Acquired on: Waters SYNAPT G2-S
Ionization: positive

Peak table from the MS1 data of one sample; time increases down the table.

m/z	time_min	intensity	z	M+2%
787.587	9.66	3.5e2	-	-
846.703	9.66	3.3e2	-	-
441.320	9.66	3.1e2	-	-
200.862	9.72	1.6e3	-	-
171.099	9.72	1.4e3	-	-
793.558	9.72	1.1e3	-	-
230.247	9.72	1.0e3	-	-
268.849	9.72	9.1e2	-	-
236.166	9.72	7.9e2	-	-
336.836	9.72	7.9e2	-	-
218.107	9.72	7.1e2	-	-
224.029	9.72	6.8e2	-	-
252.875	9.72	6.5e2	-	-
623.376	9.72	5.9e2	-	-
472.811	9.72	5.4e2	-	-
135.003	9.72	5.1e2	-	-
369.261	9.72	5.0e2	-	-
540.795	9.72	4.6e2	-	-
305.159	9.72	4.6e2	-	-
181.109	9.72	3.8e2	-	-
229.105	9.72	3.8e2	-	-
199.180	9.80	1.1e3	-	-
405.172	9.80	1.1e3	-	-
201.073	9.80	1.1e3	-	-
427.302	9.80	9.4e2	-	-
383.276	9.80	8.9e2	-	-
315.176	9.80	7.8e2	-	-
333.276	9.80	5.6e2	-	-
285.203	9.80	5.2e2	-	-
195.122	9.80	4.4e2	-	-
289.068	9.80	4.4e2	-	-
515.348	9.80	4.3e2	-	-
707.475	9.80	3.2e2	-	-
656.794	9.80	3.0e2	-	-
653.283	9.80	3.0e2	-	-
243.119	9.86	9.4e2	-	-
271.151	9.86	7.5e2	-	-
761.564	9.86	7.5e2	1	-
229.068	9.86	5.9e2	-	-
691.508	9.86	5.2e2	-	-
445.165	9.86	5.1e2	-	-
640.818	9.86	4.9e2	-	-
399.248	9.86	3.9e2	-	-
166.086	9.86	3.5e2	-	-
258.136	9.86	3.0e2	-	-
631.271	9.86	2.8e2	-	-
337.103	9.94	9.0e2	-	-
320.862	9.94	5.4e2	-	-
221.162	9.94	4.2e2	-	-
287.146	9.94	4.2e2	-	-
232.810	9.94	3.9e2	-	-
368.776	9.94	3.9e2	-	-
493.222	9.94	3.5e2	-	-
175.098	9.94	3.5e2	-	-
556.766	9.94	3.2e2	-	-
376.216	9.94	3.1e2	-	-
206.130	9.94	2.9e2	-	-
273.094	10.00	2.1e3	-	-
598.836	10.00	8.1e2	-	-
382.314	10.00	6.8e2	-	-
245.136	10.00	5.9e2	-	-
285.130	10.00	4.3e2	-	-
388.849	10.00	3.5e2	-	-
204.125	10.00	3.4e2	-	-
147.092	10.00	3.2e2	-	-
127.086	10.00	2.9e2	-	-
360.363	10.00	2.9e2	-	-
352.810	10.05	6.6e2	-	-
216.128	10.05	4.7e2	-	-
347.133	10.05	4.4e2	-	-
262.179	10.05	3.7e2	-	-
241.176	10.05	3.6e2	-	-
642.816	10.05	3.3e2	-	-
361.146	10.13	1.7e3	-	-
236.168	10.13	7.9e2	-	-
352.896	10.13	7.8e2	-	-
533.223	10.13	3.5e2	-	-
404.822	10.13	3.4e2	-	-
373.216	10.13	3.1e2	-	-
376.259	10.13	2.7e2	-	-
438.854	10.13	2.7e2	-	-
810.735	10.13	1.9e2	-	-
230.247	10.19	1.1e3	-	-
734.810	10.19	6.6e2	-	-
215.088	10.19	6.4e2	-	-
258.278	10.19	6.1e2	-	-
359.104	10.19	4.3e2	-	-
188.118	10.19	3.9e2	-	-
120.081	10.19	3.4e2	-	-
637.243	10.19	3.2e2	-	-
241.106	10.19	2.5e2	-	-
792.768	10.19	2.4e2	-	-
471.364	10.27	1.3e3	-	-
383.312	10.27	8.3e2	-	-
239.088	10.27	5.8e2	-	-
318.123	10.27	5.0e2	-	-
167.079	10.27	4.7e2	-	-
572.831	10.27	3.7e2	-	-
304.299	10.27	3.6e2	-	-
126.091	10.27	3.4e2	-	-
